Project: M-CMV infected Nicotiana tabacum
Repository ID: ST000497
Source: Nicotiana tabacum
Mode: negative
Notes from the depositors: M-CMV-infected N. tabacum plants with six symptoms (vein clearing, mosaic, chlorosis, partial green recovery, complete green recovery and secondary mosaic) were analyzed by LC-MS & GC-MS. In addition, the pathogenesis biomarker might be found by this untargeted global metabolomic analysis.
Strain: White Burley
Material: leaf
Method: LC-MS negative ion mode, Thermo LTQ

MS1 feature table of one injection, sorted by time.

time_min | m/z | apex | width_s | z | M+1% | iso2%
5.64 | 892.5 | 2.7e3 | 2 | - | - | -
5.64 | 434.7 | 2.3e3 | 7 | - | - | -
5.64 | 787.7 | 2.1e3 | 6 | - | - | -
5.64 | 425.3 | 2.0e3 | 4 | - | - | -
5.64 | 264.4 | 1.9e3 | 4 | - | - | -
5.64 | 546.8 | 1.7e3 | 2 | - | - | -
5.64 | 769.8 | 1.6e3 | 10 | - | - | -
5.64 | 130.0 | 1.2e3 | 3 | - | - | -
5.64 | 551.6 | 1.2e3 | 3 | - | - | -
5.65 | 410.5 | 6.2e3 | 4 | - | - | -
5.65 | 358.0 | 5.9e3 | 3 | - | - | -
5.65 | 784.7 | 5.1e3 | 7 | 1 | 46 | -
5.65 | 689.9 | 4.7e3 | 5 | 1 | 57 | -
5.65 | 829.7 | 4.0e3 | 2 | - | - | -
5.65 | 710.6 | 3.6e3 | 5 | - | - | -
5.65 | 313.3 | 3.5e3 | 9 | - | - | -
5.65 | 827.5 | 2.7e3 | 4 | - | - | -
5.65 | 415.1 | 2.4e3 | 2 | - | - | -
5.65 | 850.6 | 2.4e3 | 3 | - | - | -
5.65 | 725.8 | 2.2e3 | 4 | - | - | -
5.65 | 796.6 | 1.7e3 | 3 | - | - | -
5.65 | 200.2 | 1.2e3 | 6 | - | - | -
5.66 | 341.4 | 4.5e3 | 5 | - | - | -
5.66 | 652.9 | 4.1e3 | 10 | - | - | -
5.66 | 681.3 | 3.4e3 | 6 | - | - | -
5.66 | 381.7 | 3.2e3 | 2 | - | - | -
5.66 | 457.6 | 2.6e3 | 3 | - | - | -
5.66 | 393.9 | 2.3e3 | 6 | - | - | -
5.66 | 228.5 | 1.9e3 | 8 | - | - | -
5.66 | 903.7 | 1.7e3 | 10 | - | - | -
5.66 | 369.6 | 1.3e3 | 3 | - | - | -
5.66 | 663.6 | 5.9e3 | 5 | - | - | -
5.66 | 301.5 | 5.3e3 | 3 | - | - | -
5.66 | 840.0 | 5.0e3 | 5 | - | - | -
5.66 | 505.5 | 4.1e3 | 10 | - | - | -
5.66 | 686.7 | 2.5e3 | 12 | - | - | -
5.66 | 734.0 | 2.4e3 | 5 | - | - | -
5.66 | 169.1 | 1.2e3 | 6 | - | - | -
5.67 | 291.3 | 4.9e3 | 2 | - | - | -
5.67 | 300.6 | 3.6e3 | 2 | - | - | -
5.67 | 702.8 | 3.2e3 | 6 | - | - | -
5.67 | 488.8 | 2.5e3 | 3 | - | - | -
5.67 | 813.1 | 2.4e3 | 9 | - | - | -
5.68 | 680.1 | 4.7e3 | 8 | - | - | -
5.68 | 816.0 | 4.7e3 | 8 | - | - | -
5.68 | 868.5 | 4.0e3 | 5 | - | - | -
5.68 | 905.6 | 3.8e3 | 3 | - | - | -
5.68 | 693.8 | 3.6e3 | 18 | - | - | -
5.68 | 708.4 | 2.7e3 | 2 | - | - | -
5.68 | 927.0 | 2.2e3 | 9 | - | - | -
5.68 | 553.6 | 2.0e3 | 4 | - | - | -
5.68 | 511.4 | 1.9e3 | 4 | - | - | -
5.68 | 215.2 | 1.5e3 | 3 | - | - | -
5.68 | 738.8 | 1.2e3 | 3 | - | - | -
5.68 | 529.7 | 9.9e2 | 3 | - | - | -
5.68 | 311.5 | 5.9e3 | 6 | - | - | -
5.68 | 816.6 | 5.0e3 | 6 | - | - | -
5.68 | 886.4 | 4.8e3 | 3 | - | - | -
5.68 | 323.4 | 4.2e3 | 3 | - | - | -
5.68 | 640.7 | 4.1e3 | 2 | - | - | -
5.68 | 689.6 | 3.7e3 | 3 | - | - | -
5.68 | 388.8 | 2.3e3 | 2 | - | - | -
5.68 | 628.8 | 2.3e3 | 2 | - | - | -
5.68 | 894.6 | 1.7e3 | 7 | - | - | -
5.68 | 724.7 | 1.6e3 | 8 | - | - | -
5.68 | 85.0 | 1.5e3 | 11 | - | - | -
5.68 | 814.6 | 1.1e3 | 3 | - | - | -
5.69 | 881.7 | 5.5e3 | 2 | - | - | -
5.69 | 691.6 | 3.6e3 | 9 | 1 | 70 | -
5.69 | 307.5 | 3.6e3 | 3 | - | - | -
5.69 | 807.8 | 3.4e3 | 2 | - | - | -
5.69 | 500.8 | 2.9e3 | 3 | - | - | -
5.69 | 905.0 | 2.1e3 | 6 | - | - | -
5.69 | 683.8 | 1.7e3 | 3 | - | - | -
5.69 | 714.0 | 1.7e3 | 6 | - | - | -
5.69 | 737.4 | 1.4e3 | 3 | - | - | -
5.70 | 665.3 | 4.9e3 | 3 | - | - | -
5.70 | 464.7 | 4.2e3 | 4 | - | - | -
5.70 | 625.1 | 4.0e3 | 5 | - | - | -
5.70 | 657.0 | 3.5e3 | 3 | - | - | -
5.70 | 684.9 | 2.0e3 | 8 | - | - | -
5.70 | 941.7 | 1.8e3 | 3 | - | - | -
5.70 | 893.2 | 1.7e3 | 4 | - | - | -
5.71 | 676.8 | 6.8e3 | 4 | - | - | -
5.71 | 295.5 | 5.6e3 | 2 | - | - | -
5.71 | 872.5 | 3.5e3 | 3 | - | - | -
5.71 | 674.9 | 3.0e3 | 18 | - | - | -
5.71 | 209.2 | 1.9e3 | 4 | - | - | -
5.71 | 539.6 | 1.4e3 | 2 | - | - | -
5.71 | 836.4 | 6.5e3 | 3 | - | - | -
5.71 | 609.2 | 5.4e3 | 16 | - | - | -
5.71 | 393.2 | 4.6e3 | 3 | - | - | -
5.71 | 854.5 | 4.1e3 | 2 | - | - | -
5.71 | 356.2 | 4.0e3 | 3 | - | - | -
5.71 | 368.6 | 3.8e3 | 6 | - | - | -
5.71 | 865.5 | 3.2e3 | 7 | - | - | -
5.71 | 707.6 | 2.6e3 | 6 | - | - | -
5.71 | 704.9 | 1.7e3 | 3 | - | - | -
5.71 | 88.0 | 1.7e3 | 4 | - | - | -
5.71 | 391.1 | 1.4e3 | 3 | - | - | -
